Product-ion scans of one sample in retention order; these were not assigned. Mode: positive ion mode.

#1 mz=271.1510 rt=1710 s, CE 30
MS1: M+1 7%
m/z 50.9245 = 150; 56.8950 = 161; 64.0827 = 167; 93.9414 = 146; 159.1534 = 143; 211.0938 = 192; 229.1036 = 288; 256.8368 = 163; 271.1512 = 999.

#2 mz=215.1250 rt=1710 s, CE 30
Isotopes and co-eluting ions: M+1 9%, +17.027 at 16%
m/z 66.9982 = 84; 99.0421 = 114; 215.1250 = 999.

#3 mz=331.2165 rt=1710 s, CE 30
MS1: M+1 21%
m/z 54.0623 = 116; 75.9392 = 97; 76.0708 = 101; 82.0773 = 103; 131.0772 = 105; 220.1521 = 108; 282.8118 = 130; 331.2158 = 999.

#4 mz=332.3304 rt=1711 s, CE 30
m/z 51.9729 = 90; 91.0546 = 133; 137.0793 = 103; 149.0593 = 999; 154.1117 = 100; 214.1326 = 352; 214.1453 = 247; 332.3298 = 351.

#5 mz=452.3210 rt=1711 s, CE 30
m/z 51.9753 = 284; 63.9226 = 286; 89.0601 = 998; 89.9968 = 266; 115.9625 = 331; 133.0858 = 999; 134.0988 = 277; 135.0603 = 295; 163.1325 = 401; 183.9888 = 332; 239.1469 = 288; 287.6814 = 297; 308.0223 = 290; 420.2344 = 300.

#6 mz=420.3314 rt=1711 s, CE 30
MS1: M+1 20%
m/z 57.0705 = 226; 144.8687 = 154; 171.1374 = 891; 213.1503 = 999; 293.3603 = 173.

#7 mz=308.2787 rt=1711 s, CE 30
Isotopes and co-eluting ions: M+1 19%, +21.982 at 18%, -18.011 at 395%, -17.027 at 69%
m/z 67.0603 = 196; 211.0418 = 947; 211.0546 = 999; 227.2385 = 231.

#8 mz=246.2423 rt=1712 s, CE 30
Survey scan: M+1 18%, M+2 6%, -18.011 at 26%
m/z 61.9978 = 56; 135.1508 = 49; 150.8404 = 53; 154.8869 = 52; 183.9887 = 52; 194.0950 = 54; 246.2422 = 999.

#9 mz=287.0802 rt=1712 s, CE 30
m/z 98.9771 = 251; 157.9442 = 233; 177.0673 = 999; 243.8691 = 251.

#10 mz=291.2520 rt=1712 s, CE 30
m/z 57.0704 = 651; 63.0201 = 542; 88.9190 = 584; 89.0598 = 999; 178.2198 = 606; 194.8505 = 585.

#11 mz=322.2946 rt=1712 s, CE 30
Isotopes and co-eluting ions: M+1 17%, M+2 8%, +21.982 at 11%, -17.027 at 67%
m/z 61.0522 = 120; 89.0600 = 282; 103.9946 = 109; 128.8990 = 107; 182.1449 = 119; 200.8211 = 112; 205.9815 = 136; 211.1937 = 999; 211.2064 = 275.

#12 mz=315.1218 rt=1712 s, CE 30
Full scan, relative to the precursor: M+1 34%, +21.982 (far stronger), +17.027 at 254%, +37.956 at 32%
m/z 67.0321 = 147; 149.0594 = 999; 192.0074 = 190.

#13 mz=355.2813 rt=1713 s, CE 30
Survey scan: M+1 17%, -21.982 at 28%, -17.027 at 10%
m/z 57.9307 = 147; 73.0474 = 265; 81.9405 = 167; 91.0578 = 211; 211.8882 = 511; 211.9010 = 913; 355.2812 = 999.

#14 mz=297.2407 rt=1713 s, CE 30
m/z 87.0957 = 873; 89.9689 = 835; 91.9247 = 999; 96.0798 = 863; 115.0096 = 800; 152.1274 = 828.

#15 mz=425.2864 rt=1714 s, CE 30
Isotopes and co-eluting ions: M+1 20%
m/z 71.0041 = 77; 128.9032 = 103; 140.0436 = 84; 195.7700 = 86; 233.1207 = 87; 264.9430 = 89; 274.1736 = 98; 328.8833 = 89; 362.9193 = 89; 425.2865 = 999.

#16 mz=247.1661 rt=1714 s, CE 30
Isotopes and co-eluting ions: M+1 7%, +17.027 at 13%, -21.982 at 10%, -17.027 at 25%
m/z 54.0217 = 83; 101.9423 = 80; 124.0869 = 999; 195.8209 = 87.

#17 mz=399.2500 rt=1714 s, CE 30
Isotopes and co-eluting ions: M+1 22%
m/z 52.0818 = 822; 68.0213 = 929; 73.9024 = 851; 74.0231 = 999; 246.3087 = 805; 298.6826 = 995.

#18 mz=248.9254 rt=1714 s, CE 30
m/z 87.9218 = 309; 96.0121 = 316; 115.0288 = 340; 146.1133 = 346; 153.1898 = 307; 202.8934 = 850; 225.9096 = 999.

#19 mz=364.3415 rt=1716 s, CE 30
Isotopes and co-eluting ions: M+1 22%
m/z 51.9113 = 745; 82.8926 = 657; 89.0599 = 999; 204.9758 = 674; 216.0784 = 616.

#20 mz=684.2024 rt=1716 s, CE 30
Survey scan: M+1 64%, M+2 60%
m/z 132.0454 = 62; 139.8619 = 81; 156.0403 = 67; 204.1830 = 67; 210.2563 = 999; 359.0268 = 125; 394.1830 = 69; 469.3491 = 72; 572.0420 = 78.

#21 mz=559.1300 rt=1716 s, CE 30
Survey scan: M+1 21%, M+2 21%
m/z 51.0158 = 863; 169.8475 = 999; 222.8284 = 775; 317.9456 = 939; 392.3024 = 856; 409.3714 = 884; 475.4158 = 864; 542.9039 = 820.

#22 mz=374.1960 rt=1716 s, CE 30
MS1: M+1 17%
m/z 52.9467 = 87; 54.5418 = 78; 59.6736 = 75; 83.2915 = 71; 96.7341 = 80; 98.5087 = 77; 129.4862 = 82; 136.1158 = 72; 188.3298 = 71; 210.7069 = 138; 210.7191 = 999; 251.0340 = 71; 302.5493 = 161; 302.5692 = 172.

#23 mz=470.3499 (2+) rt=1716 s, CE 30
m/z 79.5572 = 247; 81.4328 = 291; 87.5930 = 255; 89.0600 = 570; 99.0509 = 253; 133.0863 = 319; 152.9825 = 309; 214.3054 = 999; 214.3177 = 590; 224.1717 = 280; 237.8982 = 391; 263.6880 = 321; 302.5592 = 526; 478.3720 = 337; 756.9575 = 297; 897.8910 = 390.

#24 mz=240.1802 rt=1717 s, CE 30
m/z 68.3466 = 141; 70.1668 = 160; 82.5340 = 147; 83.2781 = 150; 89.0600 = 181; 201.9164 = 177; 210.6065 = 245; 210.6153 = 999; 210.6282 = 992; 229.1473 = 144.

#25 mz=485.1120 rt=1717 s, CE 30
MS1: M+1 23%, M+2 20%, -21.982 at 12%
m/z 57.9852 = 845; 73.8782 = 839; 121.9965 = 867; 126.0526 = 856; 133.8277 = 899; 139.8181 = 994; 173.1329 = 887; 244.1436 = 881; 341.2801 = 999.

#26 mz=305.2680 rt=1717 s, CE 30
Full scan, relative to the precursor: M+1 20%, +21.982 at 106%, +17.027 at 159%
m/z 89.0600 = 422; 119.8638 = 154; 124.8759 = 149; 140.8336 = 155; 143.0166 = 169; 182.0376 = 134; 210.9869 = 712; 210.9995 = 999; 235.8066 = 140.

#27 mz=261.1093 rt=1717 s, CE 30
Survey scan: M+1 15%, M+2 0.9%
m/z 111.9536 = 32; 143.9104 = 34; 156.1516 = 35; 192.9396 = 41; 213.7895 = 139; 261.1096 = 999.

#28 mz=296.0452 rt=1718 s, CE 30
m/z 53.3257 = 236; 55.3064 = 252; 55.8066 = 259; 57.7541 = 257; 59.7031 = 220; 62.0789 = 199; 64.0838 = 274; 71.2665 = 219; 71.4137 = 242; 144.5870 = 230; 149.6449 = 216; 163.3782 = 243; 177.4924 = 297; 203.8653 = 246; 213.3937 = 999.

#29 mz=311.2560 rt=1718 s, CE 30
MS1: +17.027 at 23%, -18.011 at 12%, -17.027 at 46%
m/z 53.9833 = 800; 110.1144 = 929; 268.7952 = 964; 295.8700 = 999.

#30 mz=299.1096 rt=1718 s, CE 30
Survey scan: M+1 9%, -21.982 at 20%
m/z 147.9659 = 227; 213.2506 = 999; 213.2636 = 521; 251.0517 = 232; 299.1098 = 489.

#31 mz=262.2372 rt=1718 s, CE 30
m/z 67.9834 = 164; 70.0181 = 171; 76.0946 = 155; 90.9769 = 362; 140.0988 = 172; 214.2590 = 999; 262.2370 = 624.

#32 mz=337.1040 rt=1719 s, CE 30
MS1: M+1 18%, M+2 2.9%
m/z 63.9255 = 86; 124.1171 = 83; 151.8649 = 90; 295.7615 = 90; 337.1036 = 999.

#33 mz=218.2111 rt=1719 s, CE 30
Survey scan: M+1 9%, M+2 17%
m/z 63.9267 = 101; 151.0751 = 105; 202.2036 = 98; 212.2530 = 795; 215.2420 = 88; 218.2109 = 999.

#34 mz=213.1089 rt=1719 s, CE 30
m/z 88.0760 = 554; 130.0169 = 654; 213.1110 = 999.

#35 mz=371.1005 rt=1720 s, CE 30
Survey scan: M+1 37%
m/z 58.9169 = 475; 73.0473 = 999; 81.9409 = 418; 89.0600 = 729; 91.0576 = 939; 212.1156 = 478; 248.7590 = 434; 285.0096 = 492.

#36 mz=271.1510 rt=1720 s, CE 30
m/z 64.0836 = 124; 78.9681 = 111; 80.9767 = 111; 96.0070 = 109; 129.1460 = 132; 140.8884 = 142; 151.1174 = 148; 158.0298 = 130; 159.8486 = 116; 170.1071 = 123; 238.9350 = 127; 247.8069 = 134; 271.1512 = 999.

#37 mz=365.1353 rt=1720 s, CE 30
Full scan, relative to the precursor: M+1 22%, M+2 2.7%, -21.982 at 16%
m/z 55.3413 = 136; 57.8470 = 123; 58.1520 = 127; 61.6037 = 153; 61.7169 = 126; 62.4265 = 127; 63.8421 = 123; 71.4198 = 145; 95.7312 = 137; 99.1754 = 168; 107.9673 = 125; 110.3471 = 147; 143.4195 = 170; 214.4671 = 510; 322.3553 = 167; 365.1350 = 999.

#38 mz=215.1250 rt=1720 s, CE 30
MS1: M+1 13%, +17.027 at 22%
m/z 77.0037 = 83; 86.0054 = 82; 215.1252 = 999.

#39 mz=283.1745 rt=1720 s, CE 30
m/z 89.0600 = 868; 105.9608 = 187; 111.0838 = 213; 119.8719 = 174; 211.9279 = 659; 211.9408 = 999; 212.2476 = 188.

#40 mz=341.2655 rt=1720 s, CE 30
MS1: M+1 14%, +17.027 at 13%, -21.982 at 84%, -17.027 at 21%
m/z 102.9865 = 240; 208.1954 = 236; 267.1402 = 234; 341.2653 = 999.

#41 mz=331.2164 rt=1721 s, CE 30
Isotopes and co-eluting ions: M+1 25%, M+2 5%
m/z 50.0032 = 82; 51.9837 = 78; 185.0382 = 98; 300.8831 = 102; 301.2466 = 99; 326.8602 = 98; 331.2158 = 999.

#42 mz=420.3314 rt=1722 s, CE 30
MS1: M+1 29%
m/z 79.1093 = 141; 79.9078 = 147; 114.0789 = 166; 129.0176 = 167; 136.0312 = 166; 171.1379 = 999; 213.0190 = 176; 213.1465 = 729; 305.1851 = 194.

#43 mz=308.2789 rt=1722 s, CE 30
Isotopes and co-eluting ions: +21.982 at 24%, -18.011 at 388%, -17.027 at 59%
m/z 52.0811 = 93; 89.0600 = 146; 111.9036 = 103; 119.0313 = 98; 127.0367 = 120; 211.0340 = 115; 211.0429 = 294; 211.0550 = 999.

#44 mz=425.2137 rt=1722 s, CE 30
m/z 73.9626 = 989; 74.0971 = 987; 78.0095 = 886; 196.2010 = 899; 237.2936 = 999.

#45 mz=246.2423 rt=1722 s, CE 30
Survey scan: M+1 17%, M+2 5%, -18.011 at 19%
m/z 84.9601 = 84; 106.0866 = 53; 132.0812 = 50; 162.0097 = 59; 164.8184 = 54; 208.2073 = 52; 246.2421 = 999.

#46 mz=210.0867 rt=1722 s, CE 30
m/z 50.0747 = 159; 56.0617 = 187; 96.0827 = 195; 128.0191 = 171; 146.0298 = 355; 165.8212 = 153; 168.0764 = 999; 192.1013 = 162.

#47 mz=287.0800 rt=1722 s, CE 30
m/z 120.1041 = 211; 161.8417 = 265; 177.0673 = 999; 279.3106 = 242.

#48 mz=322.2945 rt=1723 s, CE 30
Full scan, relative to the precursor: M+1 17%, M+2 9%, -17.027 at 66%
m/z 89.0601 = 320; 101.9493 = 87; 211.1998 = 999; 308.7224 = 101.

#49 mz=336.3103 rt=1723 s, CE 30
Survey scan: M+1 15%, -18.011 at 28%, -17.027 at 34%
m/z 89.0601 = 198; 112.9531 = 106; 151.0960 = 133; 161.8481 = 108; 212.0574 = 999; 212.2181 = 126.

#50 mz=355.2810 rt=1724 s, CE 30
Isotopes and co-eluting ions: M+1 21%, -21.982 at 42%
m/z 167.0979 = 179; 355.2818 = 999.

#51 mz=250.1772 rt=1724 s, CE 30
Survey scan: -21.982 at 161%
m/z 51.0183 = 614; 91.9136 = 685; 124.0089 = 820; 211.0905 = 830; 250.1773 = 999.

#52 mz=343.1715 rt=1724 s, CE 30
m/z 70.9709 = 207; 87.9196 = 192; 105.0336 = 621; 126.0981 = 243; 163.0750 = 999; 292.7391 = 251.

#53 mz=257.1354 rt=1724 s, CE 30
m/z 54.9926 = 580; 80.0560 = 653; 97.0994 = 604; 99.0749 = 648; 115.9430 = 572; 150.1554 = 714; 155.1034 = 691; 257.1360 = 999.

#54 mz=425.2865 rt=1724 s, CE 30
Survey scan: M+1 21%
m/z 171.1002 = 98; 199.1446 = 106; 225.0938 = 112; 260.2932 = 116; 379.0779 = 120; 400.8342 = 118; 425.2857 = 999.

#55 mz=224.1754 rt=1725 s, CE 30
m/z 67.0480 = 202; 80.9103 = 197; 91.9742 = 213; 127.9874 = 247; 161.8488 = 291; 185.0895 = 205; 197.0478 = 200; 218.9578 = 200; 224.1746 = 999.

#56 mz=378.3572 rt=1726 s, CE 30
m/z 53.0352 = 604; 60.9837 = 593; 66.0412 = 551; 84.0544 = 633; 85.0539 = 633; 91.8815 = 551; 136.9419 = 636; 215.7686 = 645; 337.1041 = 999.

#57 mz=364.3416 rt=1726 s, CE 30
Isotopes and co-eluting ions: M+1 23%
m/z 60.0888 = 592; 89.0599 = 999; 97.9870 = 613; 208.7891 = 540; 214.8925 = 612; 292.0885 = 637.

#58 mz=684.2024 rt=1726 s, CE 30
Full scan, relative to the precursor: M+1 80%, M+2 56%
m/z 61.9746 = 92; 124.9889 = 74; 210.2523 = 999; 210.2642 = 142; 230.9152 = 75; 359.0279 = 91; 391.8278 = 98; 667.8253 = 89.

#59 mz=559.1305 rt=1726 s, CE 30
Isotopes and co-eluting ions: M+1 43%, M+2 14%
m/z 54.0688 = 807; 76.9032 = 881; 96.1095 = 839; 120.0409 = 850; 128.1044 = 748; 137.1118 = 880; 183.1769 = 888; 210.2383 = 692; 367.8388 = 810; 369.1025 = 788; 372.7421 = 732; 401.8519 = 791; 408.1996 = 808; 495.5196 = 999; 501.0570 = 863; 508.5276 = 897.

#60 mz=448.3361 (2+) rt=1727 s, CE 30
m/z 68.1336 = 121; 71.6247 = 124; 89.0601 = 130; 97.3171 = 109; 142.2434 = 139; 156.0697 = 115; 205.8786 = 110; 209.2795 = 105; 211.2849 = 999; 211.2976 = 244; 213.9168 = 112; 220.7711 = 113; 222.3824 = 122; 290.9483 = 140; 302.5533 = 200; 510.7183 = 132.

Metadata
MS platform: Thermo Q Exactive HF-X Orbitrap
Run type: pooled QC
Method: reversed phase C30, polarity switching
Sample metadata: sample source: Plasma VLDL Fraction; sec fraction: QC Pool; chromatography: Reversed phase; Thermo Accucore C30 (150 x 2.1 mm, 2.6 µm); material: Blood (plasma)
Dataset: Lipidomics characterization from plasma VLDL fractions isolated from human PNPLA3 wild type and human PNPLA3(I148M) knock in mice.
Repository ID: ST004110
